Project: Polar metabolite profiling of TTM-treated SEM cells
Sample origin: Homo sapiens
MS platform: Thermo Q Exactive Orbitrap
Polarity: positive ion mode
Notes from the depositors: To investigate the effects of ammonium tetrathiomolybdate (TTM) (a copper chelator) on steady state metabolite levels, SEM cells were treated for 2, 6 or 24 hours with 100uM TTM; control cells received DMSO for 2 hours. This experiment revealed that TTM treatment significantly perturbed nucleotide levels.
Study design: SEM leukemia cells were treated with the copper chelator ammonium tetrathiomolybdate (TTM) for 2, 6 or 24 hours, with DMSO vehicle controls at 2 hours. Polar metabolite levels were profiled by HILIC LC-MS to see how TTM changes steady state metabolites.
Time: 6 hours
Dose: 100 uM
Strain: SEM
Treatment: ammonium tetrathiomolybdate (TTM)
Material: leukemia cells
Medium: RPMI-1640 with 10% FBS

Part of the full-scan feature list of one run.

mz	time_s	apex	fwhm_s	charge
218.086	372	1.7e5	22	-
546.008	372	1.6e5	26	-
146.062	372	1.4e5	16	-
185.074	372	1.2e5	9	-
293.196	372	1.1e5	22	-
330.119	372	1.1e5	35	-
120.069	373	3.4e5	29	-
761.589	373	1.1e5	16	-
180.033	374	2.5e5	55	-
144.079	374	1.7e5	16	-
576.006	375	6.7e5	45	-
102.059	375	5.1e5	18	-
160.074	375	3.3e5	17	-
142.064	375	2.9e5	15	-
417.007	375	1.2e5	15	-
279.119	375	1.2e5	21	-
354.250	375	1.0e5	9	-
809.980	377	8.5e5	17	1
491.985	377	2.4e5	23	-
137.108	377	1.4e5	21	-
378.970	377	1.2e5	24	-
240.143	377	1.1e5	15	-
348.130	377	9.9e4	17	-
101.060	377	9.5e4	14	-
124.059	379	2.7e5	18	-
175.108	379	1.4e5	23	-
383.219	379	1.2e5	14	-
445.384	379	1.1e5	8	-
151.087	379	1.0e5	17	-
101.071	380	2.1e5	82	-
577.008	380	1.5e5	29	-
496.940	380	1.2e5	10	-
198.088	380	1.0e5	15	-
244.093	381	6.7e5	41	-
679.980	381	1.7e5	53	-
164.082	381	1.5e5	21	-
830.909	381	1.5e5	35	-
163.076	381	1.0e5	20	-
136.022	383	1.3e5	12	-
468.391	383	1.1e5	6	-
183.169	383	9.8e4	9	-
247.129	386	8.6e5	20	1
836.917	386	7.2e5	59	1
852.891	386	2.4e5	18	-
102.052	386	1.7e5	9	-
413.143	386	1.4e5	12	-
314.066	386	9.8e4	6	-
284.198	386	9.5e4	8	-
513.087	387	7.9e5	58	1
455.034	387	4.8e5	24	-
129.105	387	3.1e5	22	-
365.998	387	2.5e5	10	-
242.078	387	1.1e5	20	-
601.337	387	1.0e5	7	-
125.108	387	1.0e5	10	-
206.108	388	1.9e5	12	-
178.123	389	3.2e5	44	-
311.038	389	1.6e5	12	-
128.144	389	1.4e5	23	-
250.052	390	2.6e5	48	-
211.108	390	1.7e5	18	-
263.158	392	2.6e5	16	-
273.072	392	2.1e5	10	-
217.071	392	2.1e5	12	-
290.135	392	1.5e5	15	-
271.093	393	8.6e5	14	-
262.129	393	8.4e5	13	-
170.093	393	7.1e5	24	-
289.056	393	3.7e5	33	-
275.077	393	3.4e5	13	-
462.363	393	2.8e5	162	-
357.130	393	2.6e5	23	-
229.119	393	2.2e5	29	-
352.125	393	2.0e5	15	-
187.080	393	1.9e5	29	-
329.098	393	1.9e5	18	-
337.054	393	1.9e5	12	-
168.158	393	1.9e5	36	-
408.115	393	1.7e5	9	-
653.106	393	1.7e5	7	-
401.120	393	1.6e5	6	-
182.093	393	1.5e5	16	-
284.125	394	9.9e5	9	1
286.104	394	9.0e5	10	-
172.025	394	7.7e5	13	-
130.050	394	7.4e5	13	-
367.006	394	6.3e5	9	-
118.123	394	5.9e5	25	-
214.083	394	5.2e5	12	-
257.077	394	5.2e5	14	-
148.097	394	3.3e5	21	-
315.071	394	3.2e5	13	-
116.046	394	3.1e5	14	-
394.136	394	3.1e5	28	-
330.130	394	2.3e5	21	-
270.061	394	2.3e5	18	-
371.109	394	2.1e5	8	-
168.012	394	2.1e5	10	-
238.071	394	2.0e5	24	-
372.093	394	2.0e5	8	-
243.061	394	1.9e5	21	-
265.082	394	1.9e5	23	-
327.070	394	1.9e5	7	-
290.124	394	1.9e5	65	-
312.109	394	1.8e5	12	-
314.135	394	1.7e5	7	-
266.087	394	1.7e5	14	-
122.060	394	1.7e5	16	-
193.061	394	1.7e5	15	-
282.098	394	1.6e5	25	-
244.130	394	1.6e5	14	-
390.104	394	1.6e5	12	-
316.151	394	1.5e5	15	-
452.141	394	1.4e5	14	-
203.140	395	9.5e5	16	-
311.088	395	8.6e5	8	1
259.093	395	8.4e5	20	-
199.072	395	7.8e5	13	-
288.120	395	7.5e5	10	-
220.082	395	7.4e5	25	-
242.067	395	7.2e5	10	-
355.114	395	7.1e5	10	-
306.119	395	6.3e5	44	-
267.098	395	4.9e5	23	-
128.071	395	4.7e5	14	-
289.104	395	4.6e5	24	-
283.093	395	4.1e5	13	-
316.114	395	3.8e5	16	-
332.098	395	3.7e5	16	-
284.077	395	3.7e5	27	-
301.104	395	3.1e5	28	-
281.077	395	3.0e5	15	-
319.067	395	2.6e5	10	-
224.056	395	2.5e5	18	-
212.067	395	2.5e5	8	-
277.112	395	2.4e5	35	-
310.093	395	2.1e5	17	-
380.119	395	2.0e5	20	-
386.109	395	2.0e5	24	-
164.092	395	1.8e5	25	-
330.083	395	1.8e5	22	-
331.066	395	1.7e5	8	-
265.094	395	1.7e5	7	-
242.103	395	1.6e5	12	-
434.131	395	1.6e5	8	-
208.061	395	1.6e5	9	-
351.140	395	1.6e5	23	-
320.135	395	1.6e5	9	-
361.125	395	1.6e5	7	-
388.125	395	1.5e5	24	-
275.088	395	1.5e5	36	-
294.141	395	1.4e5	6	-
256.082	396	1.0e6	25	-
228.087	396	9.7e5	18	-
127.051	396	9.6e5	24	-
168.066	396	7.7e5	20	-
304.103	396	7.1e5	33	-
166.062	396	6.7e5	10	-
385.125	396	5.9e5	14	-
146.082	396	5.7e5	21	-
305.135	396	5.6e5	54	-
109.040	396	5.5e5	13	-
316.103	396	5.3e5	28	-
315.119	396	5.2e5	17	-
202.091	396	5.2e5	17	-
211.072	396	4.7e5	15	-
314.088	396	4.2e5	29	-
298.093	396	4.1e5	28	-
272.077	396	4.0e5	15	-
166.050	396	3.8e5	10	-
113.035	396	3.5e5	9	-
253.083	396	3.4e5	16	-
108.045	396	3.2e5	10	-
297.109	396	3.1e5	28	-
258.109	396	3.1e5	33	-
276.065	396	3.0e5	6	-
268.093	396	2.9e5	12	-
374.109	396	2.9e5	13	-
223.072	396	2.8e5	16	-
354.083	396	2.6e5	15	-
140.071	396	2.5e5	15	-
325.104	396	2.4e5	12	-
262.112	396	2.2e5	54	-
295.093	396	2.2e5	33	-
248.094	396	2.0e5	5	-
348.093	396	2.0e5	18	-
363.140	396	1.9e5	8	-
340.104	396	1.9e5	10	-
300.072	396	1.9e5	16	-
346.125	396	1.9e5	23	-
356.098	396	1.9e5	32	-
252.087	396	1.8e5	13	-
284.114	396	1.8e5	6	-
318.083	396	1.7e5	8	-
416.120	396	1.7e5	7	-
342.082	396	1.7e5	13	-
182.045	396	1.7e5	8	-
341.098	396	1.7e5	14	-
282.061	396	1.6e5	21	-
317.087	396	1.5e5	8	-
288.072	396	1.5e5	14	-
110.060	396	1.4e5	12	-
305.087	397	6.9e5	9	-
190.108	397	6.9e5	25	-
248.113	397	6.4e5	29	-
205.119	397	5.4e5	13	-
212.056	397	5.1e5	13	-
424.146	397	4.0e5	14	-
240.087	397	3.8e5	29	-
266.078	397	3.0e5	12	-
160.061	397	2.5e5	24	-
354.104	397	2.1e5	21	-
258.061	397	1.8e5	15	-
308.098	397	1.6e5	9	-
182.082	397	1.6e5	10	-
241.082	398	8.1e5	16	-
200.092	398	4.0e5	16	-
241.094	398	2.7e5	10	-
158.045	400	6.3e5	15	-
261.145	400	2.4e5	20	-
326.088	400	2.2e5	29	-
560.000	400	2.0e5	16	-
197.056	400	2.0e5	28	-
129.103	401	3.1e5	30	-
350.145	401	1.9e5	14	-
291.130	401	1.3e5	7	-
142.098	402	9.0e5	27	-
222.117	402	2.5e5	31	-
211.012	402	1.4e5	12	-
284.198	402	1.1e5	8	-
139.087	403	9.4e5	17	-
285.109	403	9.1e5	25	1
195.038	403	7.5e5	17	-
444.381	403	4.3e5	253	-
151.080	403	3.4e5	25	-
277.104	403	3.3e5	16	-
156.150	403	2.9e5	180	-
190.083	403	2.5e5	15	-
227.067	403	1.8e5	37	-
440.945	403	1.7e5	7	-
155.107	403	1.4e5	23	-
215.075	403	1.4e5	8	-
193.091	403	1.0e5	8	-
196.061	404	7.7e5	33	-
322.125	404	6.9e5	16	-
195.077	404	6.1e5	25	-
187.108	404	3.4e5	24	-
296.077	404	2.7e5	25	-
179.043	404	2.6e5	16	-
182.049	404	2.3e5	10	-
287.088	404	2.1e5	27	-
291.112	404	1.8e5	5	-
276.119	404	1.7e5	29	-
241.130	404	1.6e5	8	-
382.136	404	1.6e5	22	-
274.140	404	1.4e5	28	-
235.093	404	1.3e5	9	-
247.167	404	1.2e5	29	-
760.586	404	1.2e5	16	-
96.045	405	1.5e5	28	-
208.082	405	1.4e5	29	-
134.082	406	3.4e5	32	-
192.051	406	1.9e5	8	-
159.066	406	1.8e5	16	-
118.050	406	1.7e5	23	-
324.130	406	1.7e5	24	-
207.098	406	1.6e5	7	-
171.040	406	1.5e5	13	-
157.055	406	1.5e5	12	-
114.055	408	9.7e5	27	-
90.092	408	7.4e5	20	-
210.197	408	6.0e5	147	-
119.090	408	5.1e5	50	-
286.140	408	3.8e5	6	-
166.098	408	2.9e5	33	-
172.108	408	2.6e5	52	-
85.029	408	2.6e5	21	-
254.114	408	2.5e5	23	-
194.049	408	2.3e5	39	-
321.110	408	2.0e5	14	-
290.135	408	2.0e5	18	-
304.151	408	1.7e5	48	-
293.135	408	1.6e5	12	-
270.109	408	1.6e5	35	-
185.165	408	1.6e5	40	-
373.076	408	1.6e5	12	-
313.144	408	1.5e5	44	-
117.139	408	1.4e5	13	-
396.087	409	6.0e5	17	-
213.124	409	3.0e5	29	-
349.142	409	2.8e5	16	-
347.146	409	2.2e5	39	-
120.062	409	2.2e5	30	-
117.114	409	2.1e5	31	-
286.250	409	1.4e5	31	-
308.098	409	1.4e5	14	-
126.075	409	1.4e5	13	-
281.114	409	1.2e5	14	-
222.087	409	1.2e5	7	-
194.067	410	3.6e5	13	-
215.114	410	3.2e5	14	-
228.098	410	2.6e5	32	-
216.051	410	2.1e5	16	-
321.130	410	1.9e5	40	-
306.100	410	1.8e5	9	-
122.070	410	1.8e5	15	-
272.088	411	7.1e5	17	-
103.039	411	4.6e5	17	-
148.061	411	4.5e5	16	-
285.120	411	4.1e5	10	-
217.119	411	2.6e5	40	-
361.077	411	2.4e5	30	-
120.070	411	2.1e5	17	-
116.107	411	2.0e5	31	-
136.061	411	1.8e5	24	-
326.072	411	1.8e5	15	-
123.097	411	1.6e5	10	-
788.618	411	1.4e5	15	-
121.063	411	1.2e5	17	-
128.035	412	7.7e5	15	-
210.077	412	4.1e5	17	-
238.129	412	3.1e5	12	-
210.124	412	1.9e5	15	-
140.071	412	1.6e5	20	-
260.054	412	1.5e5	8	-
207.125	412	1.4e5	45	-
320.135	412	1.4e5	12	-
331.065	412	1.4e5	16	-
299.119	413	9.0e5	15	-
215.067	413	7.4e5	37	-
156.139	413	2.7e5	88	-
89.108	413	2.2e5	51	-
217.105	413	1.9e5	12	-
536.167	413	1.7e5	14	-
175.072	413	1.6e5	17	-
193.061	413	1.6e5	17	-
315.093	413	1.5e5	12	-
187.080	413	1.4e5	14	-
233.077	413	1.3e5	10	-
214.119	413	1.2e5	10	-
152.071	413	1.2e5	18	-
336.177	415	2.3e5	15	-
173.067	415	1.9e5	16	-
213.060	416	2.3e5	16	-
170.118	416	2.3e5	43	-
220.130	416	1.8e5	14	-
237.071	416	1.4e5	12	-
137.035	417	4.5e5	14	-
156.102	417	3.5e5	17	-
361.125	417	1.1e5	12	-
101.035	417	1.0e5	10	-
300.072	417	9.9e4	9	-
368.120	417	9.8e4	7	-
96.081	418	1.9e5	67	-
310.177	418	1.6e5	15	-
172.080	418	1.4e5	20	-
183.169	418	1.4e5	15	-
185.185	418	1.2e5	12	-
188.075	418	1.2e5	8	-
271.141	419	3.4e5	16	-
155.011	419	2.7e5	15	-
300.120	419	2.3e5	59	-
161.056	419	1.3e5	9	-
251.186	420	5.9e5	189	-
157.098	420	3.0e5	21	-
114.111	420	2.2e5	89	-
424.364	420	1.7e5	12	-
324.093	420	1.6e5	8	-
136.022	420	1.5e5	38	-
117.068	422	7.1e5	7	-
130.087	422	2.6e5	29	-
116.080	422	1.8e5	10	-
240.135	422	1.6e5	13	-
116.079	423	1.9e5	24	-
190.050	424	1.2e5	10	-
75.076	425	7.4e5	20	-
327.159	425	5.1e5	21	-
98.097	425	2.9e5	169	-
448.365	425	1.9e5	69	-
121.088	425	1.7e5	9	-
166.087	425	1.1e5	7	-
121.081	426	8.1e5	18	-
186.124	426	1.8e5	32	-
146.166	426	1.6e5	17	-
262.129	426	1.5e5	16	-
99.056	426	1.3e5	8	-
106.087	426	1.3e5	13	-
330.130	426	1.2e5	14	-
386.109	426	1.1e5	13	-
169.170	426	1.0e5	6	-
116.082	427	2.2e5	10	-
199.181	427	1.4e5	15	-
150.067	427	1.2e5	6	-
141.139	428	7.7e5	246	-
116.065	428	5.6e5	24	-
158.093	428	5.1e5	22	-
117.077	428	2.4e5	10	-
210.101	428	1.8e5	135	-
151.049	428	1.6e5	9	-
168.158	428	1.4e5	10	-
